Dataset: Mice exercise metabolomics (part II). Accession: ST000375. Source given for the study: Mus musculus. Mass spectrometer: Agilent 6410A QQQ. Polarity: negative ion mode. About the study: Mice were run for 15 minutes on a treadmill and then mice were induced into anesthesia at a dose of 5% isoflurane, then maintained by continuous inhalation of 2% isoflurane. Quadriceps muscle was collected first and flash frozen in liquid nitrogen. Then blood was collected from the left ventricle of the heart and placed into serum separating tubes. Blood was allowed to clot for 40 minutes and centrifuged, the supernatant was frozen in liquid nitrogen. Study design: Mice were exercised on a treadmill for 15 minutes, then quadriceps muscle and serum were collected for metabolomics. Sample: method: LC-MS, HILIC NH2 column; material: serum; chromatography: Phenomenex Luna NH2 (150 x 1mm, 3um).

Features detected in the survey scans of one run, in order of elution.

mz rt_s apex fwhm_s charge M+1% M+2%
214.917 1916 7.6e2 13 - - -
330.984 1917 8.5e2 5 - - -
136.941 1918 1.4e3 6 - - -
196.908 1918 8.1e2 9 - - -
129.096 1919 9.1e2 40 - - -
330.089 1919 8.8e2 11 - - -
276.054 1920 7.6e2 17 - - -
144.069 1920 7.3e2 7 - - -
248.047 1921 1.8e3 6 - - -
199.174 1921 1.2e3 73 - - -
314.910 1921 1.1e3 56 - - -
173.961 1921 1.1e3 60 - - -
250.988 1921 9.2e2 12 - - -
288.073 1921 7.8e2 25 - - -
312.911 1922 2.0e3 59 - - -
225.083 1922 9.7e2 18 - - -
199.171 1922 9.4e2 8 - - -
310.906 1922 8.2e2 92 - - -
280.985 1922 8.1e2 12 - - -
250.050 1923 8.6e2 11 - - -
271.092 1925 1.0e3 11 - - -
255.832 1925 8.4e2 7 - - -
331.111 1925 7.4e2 11 - - -
227.205 1926 1.3e3 21 - - -
345.094 1927 1.2e3 6 - - -
199.808 1927 1.1e3 75 - - -
129.097 1927 8.0e2 10 - - -
334.151 1927 7.6e2 43 - - -
253.024 1927 7.3e2 8 - - -
286.107 1927 7.2e2 28 - - -
136.899 1928 8.8e2 11 - - -
259.926 1928 7.3e2 53 - - -
197.811 1930 1.8e3 5 - - -
263.061 1930 1.7e3 8 - - -
280.990 1930 8.6e2 10 - - -
174.061 1930 8.2e2 21 - - -
170.838 1930 7.9e2 11 - - -
160.845 1933 9.5e2 182 - - -
275.110 1933 9.4e2 10 - - -
209.938 1934 2.0e3 146 - - -
227.203 1934 1.1e3 6 - - -
327.022 1934 9.6e2 30 - - -
250.046 1934 8.2e2 12 - - -
332.919 1935 9.3e2 121 - - -
316.066 1935 8.0e2 29 - - -
330.981 1935 7.4e2 8 - - -
234.926 1936 2.1e3 32 - - -
339.036 1936 1.7e3 57 - - -
256.243 1936 1.4e3 10 - - -
214.918 1936 9.6e2 19 - - -
180.993 1936 7.4e2 12 - - -
330.974 1937 8.5e2 21 - - -
257.926 1937 8.4e2 12 - - -
325.023 1938 2.1e3 85 - - -
332.915 1938 8.0e2 9 - - -
292.897 1939 9.4e2 6 - - -
209.071 1940 1.3e3 28 - - -
694.959 1941 8.8e2 83 - - -
211.934 1941 8.6e2 22 - - -
162.841 1942 8.0e2 12 - - -
194.909 1943 2.2e3 29 - - -
345.095 1944 1.3e3 10 - - -
280.984 1944 9.7e2 9 - - -
276.051 1944 7.3e2 17 - - -
233.928 1945 2.0e3 129 - - -
121.033 1945 1.3e3 139 - - -
234.006 1945 9.3e2 27 - - -
253.015 1945 7.3e2 10 - - -
487.296 1945 7.2e2 25 - - -
271.088 1946 1.1e3 31 - - -
257.929 1946 8.4e2 24 - - -
211.070 1947 9.1e2 8 - - -
271.093 1948 8.3e2 9 - - -
287.914 1949 1.3e3 113 - - -
196.909 1950 7.2e2 53 - - -
271.161 1951 7.7e2 18 - - -
316.068 1952 1.0e3 22 - - -
199.808 1953 1.1e3 30 - - -
341.035 1953 1.0e3 39 - - -
162.845 1953 7.2e2 6 - - -
235.185 1954 1.2e3 36 - - -
174.961 1954 8.8e2 11 - - -
327.019 1955 1.0e3 12 - - -
241.222 1955 8.5e2 8 - - -
356.998 1955 7.5e2 36 - - -
136.939 1956 1.8e3 49 - - -
705.991 1957 1.1e3 40 - - -
194.909 1958 2.3e3 36 - - -
364.892 1958 1.1e3 98 - - -
311.914 1958 7.8e2 90 - - -
121.031 1959 9.0e2 11 - - -
177.042 1960 1.4e3 22 - - -
233.003 1961 1.2e3 13 - - -
292.893 1961 1.2e3 22 - - -
280.989 1961 7.9e2 22 - - -
331.105 1961 7.6e2 25 - - -
135.973 1961 7.6e2 8 - - -
339.038 1962 1.7e3 40 - - -
195.039 1962 8.7e2 15 - - -
257.821 1962 7.4e2 8 - - -
141.020 1963 1.0e3 22 - - -
234.925 1964 1.6e3 5 - - -
174.961 1964 1.1e3 6 - - -
130.996 1965 1.1e3 88 - - -
263.060 1966 1.8e3 16 - - -
225.083 1966 7.6e2 16 - - -
197.811 1968 2.0e3 126 - - -
326.033 1968 1.0e3 26 - - -
211.934 1968 7.6e2 17 - - -
334.148 1968 7.2e2 16 - - -
227.202 1969 1.1e3 8 - - -
250.046 1969 1.0e3 11 - - -
257.928 1970 1.0e3 11 - - -
250.043 1970 9.7e2 14 - - -
331.100 1970 8.1e2 9 - - -
288.068 1970 7.3e2 12 - - -
292.899 1971 7.9e2 14 - - -
271.089 1972 1.2e3 16 - - -
162.842 1972 8.4e2 38 - - -
136.938 1975 1.3e3 25 - - -
329.098 1975 1.1e3 120 - - -
262.062 1975 9.2e2 9 - - -
136.895 1975 9.2e2 122 - - -
253.019 1976 9.1e2 6 - - -
286.104 1976 7.5e2 16 - - -
171.139 1977 1.8e3 9 - - -
250.980 1977 8.5e2 5 - - -
330.980 1978 7.8e2 5 - - -
312.911 1979 2.0e3 63 - - -
211.067 1982 9.1e2 35 - - -
248.047 1983 2.3e3 117 - - -
339.037 1983 1.8e3 13 - - -
326.028 1983 1.0e3 10 - - -
121.032 1983 8.8e2 27 - - -
141.018 1983 8.6e2 5 - - -
365.034 1984 9.2e2 33 - - -
195.813 1985 1.8e3 23 - - -
334.150 1985 7.4e2 34 - - -
173.961 1986 9.4e2 46 - - -
234.007 1986 8.4e2 16 - - -
280.990 1986 8.1e2 15 - - -
192.072 1986 7.7e2 28 - - -
330.085 1987 8.7e2 81 - - -
275.109 1988 9.4e2 59 - - -
174.961 1988 8.3e2 18 - - -
341.040 1988 8.0e2 14 - - -
366.889 1988 7.7e2 37 - - -
314.908 1989 1.2e3 78 - - -
250.984 1989 9.4e2 21 - - -
171.142 1990 1.9e3 32 - - -
250.046 1990 7.5e2 9 - - -
185.157 1992 8.0e2 24 - - -
274.055 1993 1.8e3 118 - - -
199.173 1993 1.2e3 124 - - -
209.938 1995 1.8e3 157 - - -
209.071 1995 1.5e3 49 - - -
174.957 1995 9.4e2 15 - - -
225.083 1995 8.8e2 12 - - -
327.023 1996 9.4e2 25 - - -
211.934 1997 9.1e2 34 - - -
265.151 1997 8.7e2 61 - - -
234.009 1997 8.1e2 5 - - -
347.095 1997 7.3e2 22 - - -
272.886 1998 1.0e3 21 - - -
330.978 1999 9.1e2 4 - - -
271.162 2000 7.2e2 12 - - -
194.909 2001 2.0e3 51 - - -
195.036 2001 8.3e2 11 - - -
286.106 2001 7.7e2 31 - - -
195.815 2002 1.8e3 12 - - -
339.039 2002 1.5e3 10 - - -
329.097 2002 9.8e2 9 - - -
262.065 2002 9.5e2 31 - - -
256.239 2003 1.7e3 130 - - -
250.043 2004 1.0e3 32 - - -
257.929 2004 9.6e2 17 - - -
234.926 2005 1.6e3 111 - - -
316.065 2005 8.5e2 30 - - -
162.844 2005 8.5e2 28 - - -
234.008 2005 8.2e2 13 - - -
129.094 2007 1.2e3 120 - - -
209.070 2008 1.3e3 29 - - -
234.003 2008 8.4e2 23 - - -
331.101 2008 7.7e2 8 - - -
694.958 2008 7.6e2 66 - - -
276.053 2008 7.4e2 12 - - -
326.032 2009 1.2e3 35 - - -
195.039 2009 8.0e2 6 - - -
136.894 2012 9.5e2 48 - - -
250.981 2012 9.1e2 18 - - -
162.841 2013 8.1e2 21 - - -
280.987 2016 1.0e3 31 - - -
257.927 2016 9.6e2 46 - - -
225.083 2016 8.5e2 24 - - -
325.026 2017 1.8e3 15 - - -
174.959 2017 9.9e2 11 - - -
1031.972 2017 7.4e2 18 - - -
329.100 2018 9.1e2 10 - - -
365.034 2018 8.3e2 70 - - -
649.075 2018 7.9e2 118 - - -
250.044 2019 1.0e3 23 - - -
257.823 2019 7.2e2 25 - - -
115.080 2021 1.8e3 143 - - -
310.904 2021 7.2e2 21 - - -
130.994 2022 9.7e2 20 - - -
330.086 2022 9.3e2 24 - - -
316.068 2022 8.5e2 18 - - -
141.021 2023 1.1e3 49 - - -
195.040 2023 8.6e2 7 - - -
214.919 2023 7.9e2 15 - - -
259.923 2023 7.4e2 24 - - -
292.894 2024 8.7e2 43 - - -
232.998 2025 1.0e3 13 - - -
196.907 2025 8.0e2 46 - - -
727.999 2025 7.6e2 11 - - -
271.088 2026 1.3e3 35 - - -
288.073 2026 8.4e2 6 - - -
329.095 2027 1.2e3 17 - - -
250.987 2027 8.7e2 27 - - -
214.916 2027 8.3e2 7 - - -
327.024 2027 7.5e2 5 - - -
211.064 2028 1.0e3 16 - - -
364.889 2029 9.4e2 20 - - -
331.098 2030 8.8e2 18 - - -
234.008 2030 8.1e2 13 - - -
275.110 2030 7.6e2 31 - - -
174.060 2030 7.2e2 9 - - -
177.045 2031 1.4e3 55 - - -
325.022 2032 2.0e3 37 - - -
330.081 2032 8.9e2 9 - - -
162.841 2034 8.7e2 45 - - -
177.047 2035 1.5e3 11 - - -
339.037 2037 1.9e3 71 - - -
211.067 2037 7.7e2 15 - - -
287.914 2040 1.1e3 61 - - -
195.040 2041 9.4e2 7 - - -
211.936 2042 7.6e2 11 - - -
235.184 2043 1.3e3 85 - - -
271.159 2044 8.6e2 45 - - -
136.939 2045 1.3e3 63 - - -
880.023 2045 9.2e2 65 - - -
174.959 2046 9.4e2 27 - - -
227.205 2047 1.6e3 128 - - -
250.982 2047 9.6e2 20 - - -
211.064 2047 8.9e2 14 - - -
195.036 2048 1.0e3 26 - - -
230.988 2049 1.3e3 18 - - -
288.069 2049 7.8e2 14 - - -
345.092 2050 1.7e3 140 - - -
326.032 2050 9.7e2 45 - - -
332.917 2050 8.0e2 6 - - -
330.086 2051 9.8e2 29 - - -
136.893 2051 8.3e2 32 - - -
130.996 2052 1.0e3 21 - - -
388.135 2052 8.1e2 55 - - -
280.985 2054 7.7e2 29 - - -
364.892 2055 1.1e3 31 - - -
341.035 2055 1.1e3 65 - - -
241.220 2055 1.1e3 76 - - -
327.023 2056 1.1e3 26 - - -
314.907 2056 1.0e3 41 - - -
276.056 2056 7.8e2 20 - - -
316.070 2057 9.3e2 11 - - -
250.046 2058 9.1e2 6 - - -
329.097 2059 1.2e3 50 - - -
706.000 2059 7.7e2 12 - - -
199.171 2060 1.1e3 16 - - -
341.036 2061 8.2e2 19 - - -
257.929 2061 7.8e2 10 - - -
121.033 2062 1.1e3 28 - - -
265.148 2063 1.1e3 6 - - -
130.994 2063 9.0e2 10 - - -
225.081 2063 8.8e2 42 - - -
275.111 2063 7.9e2 8 - - -
331.107 2065 8.2e2 17 - - -
234.004 2066 8.6e2 23 - - -
262.061 2069 7.4e2 9 - - -
287.916 2070 1.1e3 14 - - -
330.977 2070 9.4e2 8 - - -
365.030 2070 8.0e2 7 - - -
325.020 2071 1.8e3 16 - - -
232.997 2071 1.1e3 13 - - -
265.152 2071 8.6e2 7 - - -
196.906 2071 8.2e2 25 - - -
271.089 2072 1.5e3 42 - - -
332.920 2072 9.9e2 33 - - -
171.143 2073 2.0e3 16 - - -
129.096 2074 1.2e3 23 - - -
312.910 2075 1.8e3 35 - - -
130.996 2076 1.1e3 16 - - -
211.934 2078 7.3e2 23 - - -
234.928 2079 1.5e3 21 - - -
330.082 2079 9.1e2 9 - - -
262.062 2079 7.4e2 8 - - -
341.033 2082 8.7e2 5 - - -
195.035 2083 1.1e3 16 - - -
275.109 2084 7.7e2 19 - - -
364.895 2084 7.4e2 9 - - -
209.935 2085 1.8e3 27 - - -
253.019 2087 8.4e2 11 - - -
141.022 2089 9.4e2 11 - - -
211.936 2090 9.0e2 11 - - -
241.218 2091 1.1e3 12 - - -
256.237 2092 1.6e3 18 - - -
272.885 2092 1.1e3 31 - - -
276.054 2093 8.3e2 7 - - -
330.976 2096 9.7e2 8 - - -
